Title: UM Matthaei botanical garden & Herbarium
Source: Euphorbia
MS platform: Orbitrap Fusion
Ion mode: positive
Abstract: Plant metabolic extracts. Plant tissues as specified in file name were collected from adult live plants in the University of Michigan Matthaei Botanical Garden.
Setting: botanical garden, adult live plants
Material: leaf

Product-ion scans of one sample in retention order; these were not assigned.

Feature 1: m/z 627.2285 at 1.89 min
strong (>30%): 627.227
medium (5-30%): 321.116 465.176
weak (<5%): 73.970 82.107 132.877 352.717 429.327 491.154 539.806 545.400

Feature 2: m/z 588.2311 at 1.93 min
strong (>30%): 165.055 182.081
medium (5-30%): 136.075 197.080 478.360
weak (<5%): 208.026 227.091

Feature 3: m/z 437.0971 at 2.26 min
strong (>30%): 174.991 193.002 275.044 319.033
medium (5-30%): 177.007 217.001 219.017 237.028 259.012 261.028 293.052 336.879 337.044 379.053

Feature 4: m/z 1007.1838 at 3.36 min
strong (>30%): 188.071 205.097
medium (5-30%): 146.060

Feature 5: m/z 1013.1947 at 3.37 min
strong (>30%): 188.071 205.097
medium (5-30%): 146.060

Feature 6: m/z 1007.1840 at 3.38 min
strong (>30%): 188.071 205.097
medium (5-30%): 146.060

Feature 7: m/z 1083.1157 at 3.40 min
strong (>30%): 427.028 453.009 471.020
medium (5-30%): 81.034 185.046 221.008 239.018 299.054 313.952 336.787 336.823 745.842 803.489 1083.111

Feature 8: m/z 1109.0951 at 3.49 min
strong (>30%): 427.029 453.008 471.020
medium (5-30%): 109.029 193.014 221.008 261.040 273.002 445.040 449.034 477.030 747.160 1109.094
weak (<5%): 1091.068

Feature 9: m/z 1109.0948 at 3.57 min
strong (>30%): 427.029 453.009 471.019
medium (5-30%): 109.029 193.014 221.008 261.039 303.013 445.042 477.031 621.073 1091.078 1109.087
weak (<5%): 287.018

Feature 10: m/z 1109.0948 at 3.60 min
strong (>30%): 427.029 453.008 471.018
medium (5-30%): 109.029 193.013 221.008 261.040 287.019 303.014 434.998 445.040 477.030 1109.089
weak (<5%): 81.034

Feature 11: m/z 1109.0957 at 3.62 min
strong (>30%): 427.029 453.008 471.019
medium (5-30%): 109.029 185.008 193.013 221.007 261.040 303.015 434.997 445.039 477.031 1109.088
weak (<5%): 81.034

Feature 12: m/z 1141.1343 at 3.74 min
strong (>30%): 936.069 954.080
medium (5-30%): 427.027 428.033 429.036 453.008 454.010 455.012 471.020 472.020 473.025 935.064 952.074 953.079

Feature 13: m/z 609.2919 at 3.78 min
strong (>30%): 146.060 287.138
medium (5-30%): 145.905 148.064 148.075 173.863 200.866 243.147 305.150 336.808 336.842 353.234 531.257

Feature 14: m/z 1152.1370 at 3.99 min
strong (>30%): 427.029 453.009 471.019 933.063 965.087
medium (5-30%): 109.029 261.039 319.007 333.026 337.019 351.035 445.041 477.065 485.037

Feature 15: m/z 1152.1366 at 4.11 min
strong (>30%): 427.029 453.008 471.019 933.062 965.088
medium (5-30%): 81.034 261.039 337.019 351.034 445.040 477.066 485.035
weak (<5%): 319.008 463.050

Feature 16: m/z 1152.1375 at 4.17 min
strong (>30%): 427.029 453.009 471.019 933.062 965.088
medium (5-30%): 109.029 261.039 319.009 333.024 351.034 445.040 477.066 485.037
weak (<5%): 81.033

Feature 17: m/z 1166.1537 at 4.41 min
strong (>30%): 453.009 485.034 979.103
medium (5-30%): 261.039 333.023 351.034 427.030 459.055 477.066
weak (<5%): 81.034 287.019 434.997

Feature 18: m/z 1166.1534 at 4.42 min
strong (>30%): 427.029 453.008 485.034 979.104
medium (5-30%): 109.029 261.039 351.034 459.057 477.067 746.979

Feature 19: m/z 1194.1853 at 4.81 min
strong (>30%): 427.029 453.008 471.019 933.061
medium (5-30%): 109.029 261.039 287.019 319.008 393.081 445.039 519.113 1007.134
weak (<5%): 235.024 597.051

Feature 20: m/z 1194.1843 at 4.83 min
strong (>30%): 427.029 453.008 471.019 933.062
medium (5-30%): 109.029 235.024 261.039 319.008 393.081 445.039 519.114 1007.135
weak (<5%): 287.018 597.051

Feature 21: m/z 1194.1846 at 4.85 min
strong (>30%): 427.030 453.008 471.019 933.062
medium (5-30%): 109.029 261.039 319.008 393.083 445.041 519.113 597.050 1007.136
weak (<5%): 127.039 287.019

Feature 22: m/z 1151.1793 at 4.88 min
strong (>30%): 427.029 453.009
medium (5-30%): 109.029 471.019
weak (<5%): 81.034 319.007 393.082

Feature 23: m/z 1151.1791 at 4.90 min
strong (>30%): 427.029 453.008
medium (5-30%): 319.009 336.873 393.083 434.996 471.019 597.049 703.000 1151.179
weak (<5%): 127.039 263.018 745.856

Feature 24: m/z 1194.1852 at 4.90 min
strong (>30%): 427.029 453.008 471.019 1007.132
medium (5-30%): 109.029 235.024 261.040 319.010 393.083 445.039 519.118 933.062 989.120
weak (<5%): 375.073

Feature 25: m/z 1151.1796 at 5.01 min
strong (>30%): 427.030 453.009
medium (5-30%): 336.879 393.082 471.017 519.114 597.050
weak (<5%): 319.006 336.912 867.564

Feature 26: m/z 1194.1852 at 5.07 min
strong (>30%): 427.029 453.008 471.019 933.062
medium (5-30%): 109.029 235.023 261.039 319.008 393.081 445.039 519.112 1007.134
weak (<5%): 127.039 287.018

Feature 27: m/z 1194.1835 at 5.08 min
strong (>30%): 427.029 453.008 471.019 933.061 1007.135
medium (5-30%): 109.029 261.039 319.008 393.081 445.040 519.113 597.050
weak (<5%): 235.023 287.018

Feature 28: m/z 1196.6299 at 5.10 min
strong (>30%): 453.008 454.012 471.019 935.068 1009.141
medium (5-30%): 427.029 428.033 455.014 472.023 473.025 934.065 1007.142 1008.141 1010.142

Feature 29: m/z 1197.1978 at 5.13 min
strong (>30%): 1010.143
medium (5-30%): 427.030 428.032 429.033 453.009 454.013 455.013 456.020 471.019 472.022 473.026 936.070 1008.146 1009.142

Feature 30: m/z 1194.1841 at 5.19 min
strong (>30%): 427.031 453.008 471.019 1007.132
medium (5-30%): 109.028 235.025 261.040 393.081 445.039 453.066 462.680 633.911 745.054 933.060

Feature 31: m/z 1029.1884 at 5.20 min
strong (>30%): 277.034 278.038 303.013 304.017 842.138
medium (5-30%): 279.039 305.019 306.022 393.081 394.083 395.087 521.120 840.132 841.134

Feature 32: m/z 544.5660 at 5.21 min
strong (>30%): 153.018 277.034 303.013
medium (5-30%): 75.970 97.028 139.984 188.796 193.013 263.007 284.792 304.954

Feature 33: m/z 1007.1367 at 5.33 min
strong (>30%): 427.030 453.008 471.019 1007.135
medium (5-30%): 235.023 261.039 291.013 319.009 393.081 434.999 445.042 519.113 933.058 989.116

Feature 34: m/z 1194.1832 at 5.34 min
strong (>30%): 393.081 427.029 453.008 471.019 519.113 1007.134
medium (5-30%): 109.029 127.039 235.023 319.008 434.998 445.039 463.051 489.030

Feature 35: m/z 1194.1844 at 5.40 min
strong (>30%): 427.029 453.009 471.019 1007.137
medium (5-30%): 109.029 127.039 235.023 291.013 319.007 393.080 434.998 445.040 519.113 933.056

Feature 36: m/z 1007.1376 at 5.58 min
strong (>30%): 427.030 453.009 471.019
medium (5-30%): 81.034 109.028 219.028 235.024 261.040 273.001 319.008 393.079 434.996 445.038 1007.132

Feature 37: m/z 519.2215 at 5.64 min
strong (>30%): 519.219
medium (5-30%): 205.046 266.076 336.905
weak (<5%): 72.056 88.085 102.963 104.874 110.093 267.082 336.940 337.805 401.286 421.380

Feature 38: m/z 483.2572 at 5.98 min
strong (>30%): 247.131 321.203 483.256
medium (5-30%): 121.864 144.020 193.063 217.159 235.168 275.080

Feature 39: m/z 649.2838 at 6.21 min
strong (>30%): 649.283
medium (5-30%): 64.901 85.028 100.873 104.952 145.049 163.040 271.242 396.138 464.986

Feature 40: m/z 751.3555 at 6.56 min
strong (>30%): 341.113 373.139
medium (5-30%): 297.124 313.119 601.264 627.245 645.255 677.280
weak (<5%): 305.149 359.123 373.091 422.425 506.019 638.173

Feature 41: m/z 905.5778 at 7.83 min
strong (>30%): 567.260 626.272 627.281 905.578
medium (5-30%): 595.256

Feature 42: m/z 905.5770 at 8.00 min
strong (>30%): 567.260 626.272 627.281 905.578
weak (<5%): 595.254

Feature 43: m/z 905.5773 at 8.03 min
strong (>30%): 567.260 626.272 627.281 905.577
weak (<5%): 595.255
